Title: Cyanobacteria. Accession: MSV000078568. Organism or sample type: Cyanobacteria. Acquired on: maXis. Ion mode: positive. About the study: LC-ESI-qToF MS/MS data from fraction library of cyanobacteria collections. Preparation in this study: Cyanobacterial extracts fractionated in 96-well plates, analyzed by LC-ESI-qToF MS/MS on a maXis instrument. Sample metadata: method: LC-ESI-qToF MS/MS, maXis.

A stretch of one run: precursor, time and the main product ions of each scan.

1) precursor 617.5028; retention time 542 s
Mass | height
111.1164 | 58
158.9694 | 52
159.0741 | 42
191.1141 | 49
219.1709 | 48
223.0649 | 42
237.0680 | 53
263.1234 | 41
270.2445 | 50
271.0990 | 41
310.3071 | 100
318.8906 | 51
332.2928 | 76
333.2991 | 47
339.2103 | 43
359.1159 | 62
395.2116 | 49
418.1388 | 50
489.3185 | 42
508.9092 | 52
517.5147 | 42
561.8087 | 44

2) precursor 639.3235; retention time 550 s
Mass | height
226.9574 | 41
287.1967 | 45
332.2901 | 100
352.9055 | 43
371.1633 | 45
423.2425 | 61
450.2788 | 41
451.2121 | 35
452.2201 | 36
465.2231 | 61
503.2440 | 82
504.2449 | 39
507.2792 | 67
508.2879 | 57
535.2732 | 54
536.2753 | 65
537.2489 | 36
552.2769 | 41
579.2631 | 34
595.2843 | 37
622.2781 | 43
636.9096 | 35

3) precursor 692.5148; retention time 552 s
Mass | height
136.9835 | 28
158.9593 | 40
201.0927 | 40
243.9411 | 30
263.1258 | 30
266.1814 | 36
279.1932 | 29
292.0150 | 34
311.3081 | 43
319.1903 | 42
362.9208 | 29
380.0403 | 34
380.2925 | 32
381.2979 | 59
385.2306 | 100
386.2413 | 91
424.9121 | 38
434.3549 | 30
441.1076 | 35
492.8700 | 32
676.6696 | 41
690.3888 | 33

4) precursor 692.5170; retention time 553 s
Mass | height
197.1365 | 34
226.9514 | 75
231.1018 | 33
302.9770 | 30
327.1495 | 29
337.0929 | 34
358.2656 | 38
366.1769 | 30
369.0651 | 30
373.1745 | 39
385.2383 | 84
386.2422 | 100
390.2405 | 34
424.9058 | 39
516.1912 | 30
519.3163 | 36
521.1763 | 29
626.8151 | 30
631.2868 | 35
679.4801 | 32
689.5314 | 34
690.4916 | 34

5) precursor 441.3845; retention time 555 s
Mass | height
96.0919 | 70
158.9618 | 50
175.1528 | 60
220.9460 | 61
226.9559 | 59
264.3023 | 60
272.1727 | 56
274.1361 | 58
300.0645 | 59
306.8924 | 100
313.1720 | 59
323.2385 | 69
325.1948 | 55
347.2484 | 51
357.3136 | 51
372.1625 | 59
400.2693 | 55
413.1872 | 85
414.8188 | 53
420.3327 | 53
435.9535 | 66
439.3428 | 53

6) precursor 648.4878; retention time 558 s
Mass | height
158.9683 | 86
176.9715 | 81
226.9528 | 100
240.0589 | 84
263.1383 | 81
284.1487 | 72
289.0942 | 74
310.1992 | 82
310.3078 | 82
351.0885 | 72
365.1451 | 72
366.8810 | 72
374.8517 | 65
414.2870 | 72
430.3160 | 77
438.3155 | 72
442.8673 | 70
443.9576 | 72
449.3786 | 86
494.1247 | 70
645.0995 | 82
646.4800 | 77

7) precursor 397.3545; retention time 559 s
Mass | height
156.1465 | 71
157.1003 | 90
181.0527 | 97
194.9266 | 60
199.1302 | 71
271.1943 | 62
286.2992 | 67
307.8586 | 76
349.1855 | 69
357.2070 | 67
363.2346 | 78
395.1527 | 78
395.2002 | 62
395.3742 | 100

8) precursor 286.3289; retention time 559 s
Mass | height
113.1288 | 41
132.9836 | 39
162.9475 | 43
213.1562 | 39
220.9363 | 43
239.1593 | 53
263.8907 | 42
284.2323 | 35
284.2913 | 100
284.3262 | 77

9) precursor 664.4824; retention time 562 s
Mass | height
226.9503 | 100
235.1299 | 37
288.9215 | 32
325.0790 | 36
329.2072 | 37
336.0335 | 32
362.9298 | 58
366.9114 | 32
385.2321 | 62
423.9415 | 38
500.3321 | 34
508.2638 | 46
531.8594 | 32
545.4463 | 35
567.2941 | 33
633.3671 | 33
661.3809 | 39
661.4471 | 35
661.9368 | 35
662.3956 | 60
662.4608 | 83
662.9507 | 42

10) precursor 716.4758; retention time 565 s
Mass | height
226.9498 | 41
424.2463 | 37
425.2523 | 39
432.2247 | 64
460.2201 | 100
698.4075 | 42

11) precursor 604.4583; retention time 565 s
Mass | height
158.0690 | 32
194.1073 | 30
228.0234 | 35
236.9909 | 38
250.0047 | 100
253.1531 | 32
261.9314 | 35
262.9287 | 34
282.1620 | 37
282.1854 | 31
285.1581 | 32
296.2246 | 32
313.9769 | 36
345.1727 | 38
377.1576 | 31
415.2377 | 32
437.3769 | 33
521.2778 | 38
571.4236 | 35
584.3719 | 30
602.3458 | 32
602.4013 | 32

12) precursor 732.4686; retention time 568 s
Mass | height
133.1007 | 27
182.0850 | 27
222.0380 | 25
226.9516 | 22
234.7973 | 23
323.3411 | 24
351.3045 | 26
370.2463 | 25
446.2056 | 100
448.1980 | 29
459.9089 | 26
476.2115 | 94
478.2112 | 29
479.2581 | 25
494.5617 | 51
590.9244 | 25
597.8424 | 25
664.4147 | 26
664.9246 | 27
728.5037 | 34
730.4301 | 26
730.4809 | 44

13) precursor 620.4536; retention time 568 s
Mass | height
188.1003 | 79
210.1138 | 57
216.9233 | 51
277.1746 | 51
296.1433 | 54
301.1432 | 59
301.1724 | 51
329.1781 | 57
332.2867 | 53
359.1805 | 64
383.3283 | 58
418.8720 | 54
547.3251 | 53
578.2280 | 58
580.2825 | 52
609.4135 | 63
609.9037 | 68
617.4218 | 78
617.4711 | 52
617.9302 | 64
618.4590 | 100
618.9468 | 94

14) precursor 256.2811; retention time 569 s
Mass | height
95.0858 | 93
109.0995 | 65
158.0870 | 60
165.1598 | 73
169.1164 | 65
184.7828 | 100
188.9828 | 63
192.8817 | 72
197.9135 | 63
205.9950 | 58
213.9359 | 70
223.1305 | 68
233.9081 | 68
239.1501 | 75
239.2301 | 67
254.0697 | 58

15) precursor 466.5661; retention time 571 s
Mass | height
198.1866 | 4
226.9484 | 5
242.2098 | 14
243.2124 | 7
270.2427 | 24
271.2484 | 5
292.2183 | 4
464.2890 | 3
464.3705 | 100
464.4236 | 4

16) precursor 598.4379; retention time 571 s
Mass | height
164.0747 | 43
176.9078 | 28
190.1691 | 34
226.9454 | 31
255.1651 | 28
263.1232 | 45
265.1626 | 35
270.2383 | 50
271.2467 | 31
276.1419 | 36
279.1908 | 33
294.9357 | 32
313.2131 | 29
328.2545 | 30
460.7584 | 33
464.3686 | 100
519.2006 | 30
530.2449 | 29
587.9387 | 37
588.9234 | 29
595.9266 | 50
596.4153 | 51

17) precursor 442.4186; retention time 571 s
Mass | height
199.1667 | 7
203.1092 | 5
205.1448 | 6
226.2193 | 7
227.2025 | 14
228.1996 | 5
242.2113 | 70
260.2181 | 15
262.8850 | 6
270.2419 | 100
270.3037 | 6
271.2449 | 18
271.7910 | 5
272.2472 | 8
279.1060 | 6
288.2543 | 9
293.6829 | 6
298.2790 | 11
331.0038 | 6
373.1196 | 5
373.1657 | 6
375.2135 | 8

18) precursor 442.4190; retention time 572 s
Mass | height
64.0681 | 4
106.0839 | 4
199.1746 | 5
199.1848 | 10
201.8660 | 4
226.2162 | 6
242.2106 | 100
243.2146 | 8
244.2232 | 6
254.2535 | 3
260.2207 | 13
261.2279 | 4
267.0484 | 4
270.2416 | 72
271.2471 | 31
288.2509 | 9
298.2713 | 21
299.2726 | 7
308.8928 | 4
329.2507 | 5
424.3735 | 7
439.7950 | 4

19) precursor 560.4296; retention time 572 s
Mass | height
151.1346 | 67
167.0935 | 52
169.1395 | 55
220.9244 | 59
224.1511 | 77
241.1265 | 53
255.1427 | 100
267.1850 | 71
290.1638 | 63
298.2666 | 60
326.1922 | 55
379.1668 | 55
424.8921 | 64
427.2045 | 60
448.3112 | 63
471.3170 | 59
503.3359 | 52
532.0883 | 59
543.2404 | 66
545.7988 | 77
558.4746 | 58
558.5526 | 55

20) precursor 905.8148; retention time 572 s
Mass | height
158.9640 | 7
200.9482 | 4
226.9501 | 10
242.2104 | 20
243.2136 | 5
243.9434 | 5
264.1935 | 4
270.2420 | 12
271.2386 | 6
289.9300 | 4
293.0624 | 5
298.1807 | 4
298.2734 | 4
300.9911 | 4
390.3611 | 4
431.1124 | 5
464.3693 | 100
465.3749 | 29
466.3800 | 9
467.5329 | 4
530.3638 | 4
566.9019 | 7

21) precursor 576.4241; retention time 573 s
Mass | height
126.9967 | 33
211.1041 | 34
226.9500 | 60
245.1352 | 35
284.8766 | 33
291.0628 | 44
347.1988 | 36
362.9234 | 33
372.1591 | 47
372.8081 | 33
444.8733 | 34
471.3040 | 36
498.7482 | 42
508.7972 | 41
558.2583 | 40
565.3992 | 33
573.3961 | 100
573.4764 | 37
573.9084 | 61
574.3439 | 38
574.3964 | 48
574.9020 | 44

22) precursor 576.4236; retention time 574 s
Mass | height
226.9479 | 46
230.1698 | 47
251.1266 | 55
258.9066 | 43
262.0765 | 44
270.2474 | 45
278.0757 | 43
279.1951 | 45
301.2047 | 43
342.1886 | 47
355.8460 | 57
374.8799 | 46
442.8760 | 43
464.3667 | 51
475.3076 | 45
507.1324 | 44
555.4446 | 45
565.3865 | 54
566.3923 | 44
573.5706 | 58
573.9130 | 100
574.4278 | 51

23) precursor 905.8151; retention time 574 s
Mass | height
158.9628 | 5
160.9668 | 6
215.1066 | 6
226.9503 | 20
231.1762 | 6
242.2083 | 12
267.0837 | 6
270.2396 | 10
298.2715 | 12
299.2772 | 6
311.2715 | 5
400.8843 | 6
452.8257 | 5
464.2579 | 6
464.3689 | 100
465.3687 | 41
465.4319 | 7
466.3781 | 7
466.5354 | 9
772.8546 | 7
858.4341 | 7
871.1498 | 5

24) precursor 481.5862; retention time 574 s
Mass | height
92.9401 | 75
139.0728 | 73
197.1243 | 70
208.9553 | 62
211.0748 | 88
219.1412 | 62
227.2058 | 62
232.1272 | 100
257.3114 | 67
285.2927 | 70
343.2237 | 68
366.9446 | 77
372.1700 | 58
409.0371 | 75
411.1325 | 82
439.3061 | 65
441.2894 | 62
442.3476 | 58
478.2215 | 93
478.3492 | 62
479.2419 | 60

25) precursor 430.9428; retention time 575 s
Mass | height
111.1142 | 8
129.0205 | 8
134.9987 | 10
158.9622 | 17
168.1030 | 12
184.8878 | 8
193.1798 | 8
223.1329 | 8
226.9504 | 100
227.9530 | 15
239.0848 | 8
241.1384 | 9
273.1074 | 10
294.9396 | 10
296.9375 | 8
312.3009 | 8
349.2701 | 8
360.1758 | 8
386.0046 | 12
388.3421 | 9
409.2302 | 8
429.3054 | 13

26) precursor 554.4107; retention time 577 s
Mass | height
133.0915 | 59
158.9639 | 55
166.0971 | 65
208.1397 | 51
210.1138 | 61
216.9204 | 64
223.0503 | 54
232.1308 | 61
264.2044 | 50
281.1910 | 51
347.2695 | 60
350.8869 | 54
380.7885 | 49
417.2405 | 52
429.3792 | 52
461.2584 | 49
472.0001 | 62
530.2726 | 59
540.7808 | 49
551.3456 | 60
552.3909 | 100
552.8893 | 57

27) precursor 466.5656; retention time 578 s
Mass | height
164.0696 | 4
197.1555 | 5
200.0411 | 5
214.1805 | 21
214.2121 | 5
226.9562 | 7
228.1100 | 5
241.2688 | 4
242.2107 | 11
242.2775 | 4
270.2420 | 12
292.2184 | 4
295.0382 | 4
298.2720 | 7
300.7808 | 4
358.1479 | 4
369.8481 | 4
375.1018 | 4
383.8934 | 4
446.0182 | 5
464.3700 | 100
465.0569 | 5

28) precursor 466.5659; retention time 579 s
Mass | height
214.1803 | 16
215.1857 | 6
215.2528 | 7
227.0141 | 7
235.1264 | 7
242.2097 | 10
244.2169 | 7
250.1358 | 6
251.1030 | 6
268.9898 | 6
270.2418 | 15
270.9876 | 6
278.2288 | 8
283.0121 | 6
285.3099 | 7
287.0098 | 6
298.2722 | 18
326.3006 | 8
331.2569 | 6
463.3372 | 7
464.1213 | 7
464.3707 | 100

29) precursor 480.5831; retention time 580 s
Mass | height
228.2644 | 59
252.8719 | 59
256.2690 | 63
256.3232 | 70
260.1315 | 66
315.9976 | 51
316.2558 | 69
343.1394 | 51
343.2241 | 56
366.2554 | 57
371.1615 | 54
433.2881 | 56
438.3229 | 64
457.2876 | 64
478.2330 | 100
478.3585 | 57
478.4041 | 56

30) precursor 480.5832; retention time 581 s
Mass | height
123.1162 | 30
157.0157 | 28
228.2667 | 36
242.2871 | 44
243.2917 | 28
254.2794 | 34
257.3042 | 32
272.2575 | 32
283.1803 | 26
325.3664 | 29
342.1568 | 26
352.8022 | 27
361.1561 | 33
371.1663 | 38
438.1824 | 29
477.3209 | 23
478.2296 | 100
478.3214 | 22
478.5426 | 31

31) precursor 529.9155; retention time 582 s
Mass | height
177.1160 | 32
226.9533 | 68
242.2097 | 30
250.1995 | 43
265.0075 | 30
297.8790 | 31
313.1291 | 31
351.2379 | 31
362.9280 | 33
370.9402 | 35
395.7192 | 35
445.2124 | 31
464.3669 | 66
465.2073 | 32
465.3151 | 44
498.8070 | 31
521.3528 | 34
522.8624 | 51
527.2808 | 31
527.3893 | 100
528.3485 | 35
528.3913 | 89

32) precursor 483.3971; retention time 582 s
Mass | height
111.9638 | 13
224.1220 | 22
254.2766 | 13
313.1506 | 16
353.1976 | 10
408.3753 | 16
415.2806 | 14
432.7059 | 18
442.1782 | 12
459.3043 | 13
466.5269 | 12
480.2205 | 17
480.5458 | 100
481.2632 | 27
481.5536 | 99

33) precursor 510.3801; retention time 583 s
Mass | height
128.9556 | 7
166.0873 | 8
187.1495 | 7
188.0953 | 8
226.2511 | 8
238.9015 | 7
311.1221 | 7
318.7923 | 8
374.2092 | 9
397.2310 | 8
413.2677 | 6
423.3124 | 7
442.8731 | 6
462.1275 | 9
466.1100 | 7
489.8134 | 8
499.3578 | 13
499.8436 | 7
500.8629 | 7
507.3097 | 7
508.2648 | 6
508.5832 | 100

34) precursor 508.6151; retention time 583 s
Mass | height
121.0365 | 62
174.1507 | 53
188.0980 | 64
226.9564 | 67
232.1344 | 55
242.9631 | 55
272.7768 | 67
276.1493 | 58
283.0333 | 76
305.7473 | 54
306.8923 | 53
331.1803 | 59
373.7359 | 66
374.2130 | 54
397.2284 | 100
432.8384 | 71
439.1498 | 59
451.8038 | 58
469.3980 | 58
492.5457 | 62
499.3482 | 96
506.5615 | 57

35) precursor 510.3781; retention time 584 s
Mass | height
112.1197 | 6
201.9997 | 5
205.0596 | 6
279.1833 | 6
341.3296 | 5
343.1260 | 6
348.1647 | 7
354.1234 | 6
387.2549 | 5
397.2294 | 5
413.2665 | 7
415.2524 | 6
443.2000 | 5
445.1627 | 6
455.4956 | 5
483.7769 | 7
499.8526 | 10
500.3555 | 10
501.3487 | 5
507.8620 | 6
508.5803 | 100
508.6644 | 10

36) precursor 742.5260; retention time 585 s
Mass | height
137.0581 | 93
160.0803 | 72
264.1922 | 88
266.9161 | 75
283.1808 | 80
288.9391 | 87
328.0789 | 98
366.8932 | 77
367.0533 | 87
372.1758 | 82
405.1729 | 85
448.2597 | 82
548.2980 | 73
567.3998 | 72
614.3146 | 73
616.3326 | 85
620.9106 | 100
644.3077 | 83
672.3927 | 75
678.3448 | 82
707.4930 | 87
740.4582 | 90

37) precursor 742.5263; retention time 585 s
Mass | height
109.0979 | 61
173.0524 | 57
196.0821 | 81
226.9619 | 66
244.1746 | 73
329.0314 | 68
384.9211 | 66
413.2632 | 58
437.1844 | 61
472.9146 | 66
510.8529 | 75
515.8936 | 68
537.1565 | 57
537.9131 | 67
540.9052 | 62
573.7459 | 56
601.4458 | 58
608.9028 | 67
672.4037 | 100
677.8326 | 58
709.4694 | 66
740.4236 | 81

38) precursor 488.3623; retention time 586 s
Mass | height
180.0721 | 42
183.1722 | 49
216.9242 | 46
226.9464 | 52
262.1781 | 42
265.1572 | 45
268.8248 | 49
288.9259 | 64
307.1446 | 48
314.2425 | 65
333.1918 | 51
362.2053 | 57
439.8596 | 57
459.7870 | 60
477.8346 | 48
485.3411 | 100
485.8015 | 42
486.0691 | 42
486.2797 | 45
486.3386 | 95
486.5167 | 53
486.8415 | 52

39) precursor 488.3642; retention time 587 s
Mass | height
121.0390 | 63
167.0302 | 55
210.1235 | 60
245.2239 | 49
300.9238 | 53
341.3340 | 49
351.2067 | 47
352.7100 | 61
354.9146 | 58
396.8377 | 61
413.2689 | 100
420.8925 | 49
448.8069 | 47
477.3301 | 54
477.8531 | 52
485.3450 | 51
485.3840 | 56
485.8678 | 66
486.2812 | 57
486.3548 | 94
486.4827 | 48
486.8420 | 56

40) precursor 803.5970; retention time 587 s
Mass | height
158.9603 | 9
184.8946 | 9
226.9511 | 10
242.9265 | 8
279.2006 | 10
290.1079 | 9
299.0489 | 8
319.1947 | 7
323.2390 | 7
388.8433 | 8
410.2847 | 11
410.4567 | 8
413.2271 | 9
413.2664 | 100
414.2714 | 23
414.3211 | 7
416.2712 | 8
445.2644 | 9
465.2124 | 10
497.1614 | 9
523.6199 | 9
581.8492 | 7

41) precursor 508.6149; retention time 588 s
Mass | height
191.0353 | 34
226.9494 | 35
254.2801 | 39
256.2999 | 86
277.1426 | 39
306.8932 | 37
308.8838 | 47
323.9008 | 32
357.1747 | 40
357.2010 | 33
371.7924 | 43
372.1609 | 40
407.3512 | 38
413.2635 | 100
430.3711 | 45
439.1481 | 45
465.1833 | 42
474.3004 | 42
481.2704 | 37
487.9354 | 38
492.5528 | 33
505.3557 | 35

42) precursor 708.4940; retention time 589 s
Mass | height
165.1221 | 8
180.0374 | 10
226.9541 | 7
242.9232 | 8
263.1295 | 8
288.9225 | 7
301.2101 | 9
363.0730 | 7
389.2472 | 11
413.2696 | 100
414.2670 | 29
430.9098 | 7
432.9177 | 14
438.8836 | 10
465.1318 | 7
493.3177 | 22
499.5508 | 7
503.0750 | 8
577.8045 | 10
599.7682 | 7
704.5504 | 7
706.4910 | 7

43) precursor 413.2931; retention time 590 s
Mass | height
111.1144 | 15
134.0989 | 15
155.0865 | 15
171.1121 | 17
193.2023 | 16
210.1050 | 13
287.1213 | 14
294.1058 | 18
301.1293 | 14
321.0692 | 15
321.8399 | 14
323.2479 | 13
343.0291 | 15
371.1596 | 18
375.3252 | 18
376.3128 | 16
394.2320 | 14
410.4677 | 95
410.9276 | 16
411.3026 | 57
411.3472 | 15
411.4728 | 100

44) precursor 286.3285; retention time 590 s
Mass | height
150.1650 | 83
169.9013 | 94
200.9737 | 100
240.1049 | 74
241.2069 | 89
246.8612 | 85
255.2668 | 66
268.3019 | 70
280.8640 | 68
284.2907 | 70
284.3295 | 75

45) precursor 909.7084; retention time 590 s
Mass | height
128.9530 | 27
158.9635 | 63
226.9506 | 100
329.1639 | 26
362.9245 | 45
418.4606 | 21
419.8702 | 22
448.8087 | 26
461.2796 | 21
466.5169 | 21
492.4270 | 20
493.2177 | 22
498.8950 | 20
522.5849 | 54
566.8909 | 21
622.3374 | 27
635.8746 | 21
637.9520 | 23
709.4027 | 22
744.8573 | 23
770.8603 | 33
775.3587 | 21

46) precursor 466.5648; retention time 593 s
Mass | height
158.9618 | 20
177.1122 | 19
221.0109 | 18
235.1273 | 19
241.2725 | 18
242.2848 | 29
243.2920 | 20
270.2423 | 21
271.0443 | 23
278.0971 | 21
298.2744 | 24
317.1884 | 19
371.1399 | 18
386.1826 | 19
397.3457 | 19
400.9979 | 19
431.9861 | 19
451.6897 | 22
460.1674 | 21
463.3175 | 21
464.3761 | 100
464.5648 | 21

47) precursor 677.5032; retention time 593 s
Mass | height
129.0686 | 67
167.0632 | 76
199.7997 | 71
200.9519 | 84
226.9498 | 67
227.0150 | 81
252.8823 | 84
264.8394 | 69
273.2207 | 72
297.1376 | 78
304.1523 | 81
331.1858 | 69
336.9248 | 83
339.1309 | 76
359.6567 | 100
413.2354 | 90
442.8815 | 69
513.7708 | 76
567.1295 | 71
606.9868 | 83
642.4303 | 74
674.5097 | 72

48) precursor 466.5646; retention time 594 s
Mass | height
96.9225 | 24
121.1393 | 26
189.0432 | 27
205.0396 | 40
214.1819 | 25
214.2444 | 25
228.1944 | 24
251.1571 | 29
254.2444 | 24
325.9587 | 25
363.9293 | 23
385.2323 | 23
386.3227 | 23
398.8881 | 23
413.7243 | 28
426.2762 | 23
427.2998 | 27
463.3168 | 23
463.3470 | 23
463.7781 | 23
464.2840 | 23
464.3676 | 100

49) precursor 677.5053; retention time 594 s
Mass | height
133.9793 | 31
140.0253 | 33
155.0619 | 30
158.9666 | 33
173.1325 | 100
200.9584 | 41
204.1032 | 36
255.2055 | 36
288.9250 | 30
301.1815 | 36
357.2600 | 33
362.9430 | 28
369.2671 | 33
371.1240 | 35
390.9792 | 27
404.9110 | 31
408.7609 | 28
423.3438 | 28
465.3836 | 26
559.5671 | 28
675.4660 | 35
675.5426 | 30

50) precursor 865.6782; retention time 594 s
Mass | height
90.9769 | 37
179.1036 | 31
226.9500 | 100
226.9849 | 32
269.0590 | 30
288.9217 | 30
344.7898 | 37
354.8907 | 34
360.3244 | 33
419.2635 | 29
425.0569 | 32
430.9158 | 31
439.1825 | 33
466.5378 | 37
479.1694 | 39
480.5381 | 34
498.8957 | 29
539.1629 | 37
556.7698 | 43
622.4127 | 35
635.3721 | 30
660.7932 | 31

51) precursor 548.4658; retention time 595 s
Mass | height
135.0549 | 10
181.1254 | 9
185.1296 | 10
270.2411 | 100
271.2489 | 33
272.2577 | 12
275.9045 | 11
279.1888 | 13
280.1962 | 11
299.7608 | 10
319.2364 | 12
347.8675 | 11
413.2665 | 42
424.9015 | 9
479.1700 | 10
498.8962 | 10
512.3057 | 10
518.8572 | 10
544.4113 | 12
544.8617 | 10
546.4614 | 15
546.4984 | 15

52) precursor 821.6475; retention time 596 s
Mass | height
177.0935 | 29
226.9524 | 71
260.1966 | 29
276.1326 | 38
290.8973 | 30
298.2777 | 29
304.2771 | 32
320.8669 | 34
365.2368 | 32
373.2589 | 32
416.8553 | 32
429.2360 | 100
435.2842 | 40
436.8799 | 34
459.3083 | 34
478.9217 | 43
550.6365 | 37
614.8262 | 31
672.1290 | 41
695.0879 | 32
736.7838 | 38
737.3943 | 30

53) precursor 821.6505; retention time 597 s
Mass | height
182.0346 | 24
226.9503 | 100
227.9485 | 24
276.9503 | 25
312.3239 | 23
326.0745 | 27
345.2008 | 23
386.2845 | 23
404.9167 | 27
429.2435 | 50
430.2434 | 38
437.1924 | 23
482.1065 | 25
528.3286 | 26
541.2276 | 24
547.8298 | 25
638.8442 | 24
647.3370 | 27
654.6124 | 24
743.2914 | 23
817.6323 | 25
819.5316 | 28

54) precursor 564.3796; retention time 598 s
Mass | height
158.9634 | 24
173.0792 | 21
222.0679 | 22
224.0612 | 14
226.9521 | 37
294.9385 | 18
330.2371 | 22
331.2403 | 14
336.1877 | 18
362.9301 | 28
365.2065 | 100
366.2110 | 25
367.2099 | 45
397.1986 | 26
398.1969 | 16
399.1989 | 15
428.3139 | 18
430.9131 | 16
464.2888 | 75
465.2892 | 28
466.2909 | 23
562.8790 | 14

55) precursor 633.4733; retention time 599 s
Mass | height
158.9628 | 100
181.1201 | 45
184.9050 | 44
203.0700 | 44
223.8689 | 42
226.9513 | 95
308.1563 | 34
320.1723 | 54
352.3616 | 40
362.9255 | 96
369.2217 | 34
385.1933 | 37
430.9169 | 81
486.3272 | 42
499.9103 | 39
501.2236 | 38
516.3177 | 34
548.7845 | 38
562.8724 | 46
598.8896 | 35
631.3813 | 45
631.4218 | 51

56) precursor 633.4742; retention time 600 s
Mass | height
156.8341 | 30
158.9650 | 45
226.9534 | 100
235.0696 | 27
278.1040 | 36
291.1761 | 34
294.9359 | 39
320.2225 | 34
362.9226 | 79
365.1727 | 27
430.8416 | 30
430.9132 | 71
495.3078 | 32
506.8264 | 30
547.3248 | 35
560.6188 | 29
563.4587 | 31
598.9009 | 27
630.3843 | 29
630.5078 | 33
631.3897 | 48
631.4398 | 40

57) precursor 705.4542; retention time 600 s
Mass | height
90.9771 | 24
154.0851 | 26
158.9606 | 43
159.1125 | 25
200.9491 | 42
226.8354 | 32
226.9508 | 48
242.9231 | 26
267.0853 | 28
295.0906 | 23
362.9286 | 36
369.1992 | 30
370.1519 | 27
385.0810 | 25
409.0874 | 23
427.1078 | 45
430.9120 | 100
431.9171 | 23
495.3000 | 26
498.9024 | 47
509.5852 | 22
635.4440 | 22

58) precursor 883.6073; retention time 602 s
Mass | height
158.9647 | 6
183.0639 | 5
212.0518 | 5
320.1624 | 5
332.2122 | 5
388.8668 | 6
413.2667 | 34
414.2692 | 13
415.2862 | 6
489.3875 | 5
491.7808 | 5
492.3193 | 5
494.5673 | 17
495.2982 | 100
495.5034 | 5
495.5745 | 5
496.3039 | 48
496.5836 | 8
497.3053 | 12
550.3580 | 6
694.1984 | 5
715.4402 | 5

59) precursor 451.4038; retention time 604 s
Mass | height
114.0949 | 12
116.1081 | 12
178.9879 | 12
281.8346 | 12
291.1472 | 13
303.3009 | 11
337.0330 | 15
337.8518 | 13
338.3419 | 21
339.3531 | 12
364.0006 | 13
413.2679 | 100
414.1123 | 18
414.2878 | 12
448.3073 | 17
449.3313 | 14

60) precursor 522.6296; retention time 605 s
Mass | height
173.0271 | 48
181.0437 | 46
184.8873 | 81
185.0849 | 45
187.0909 | 48
236.9387 | 41
240.9034 | 48
252.8777 | 45
257.9788 | 47
271.3148 | 51
357.3150 | 69
360.3224 | 49
386.0639 | 42
388.8606 | 45
417.2402 | 46
451.3754 | 43
452.3061 | 100
452.3992 | 51
464.5464 | 43
474.3141 | 52
488.8262 | 48
519.3234 | 43
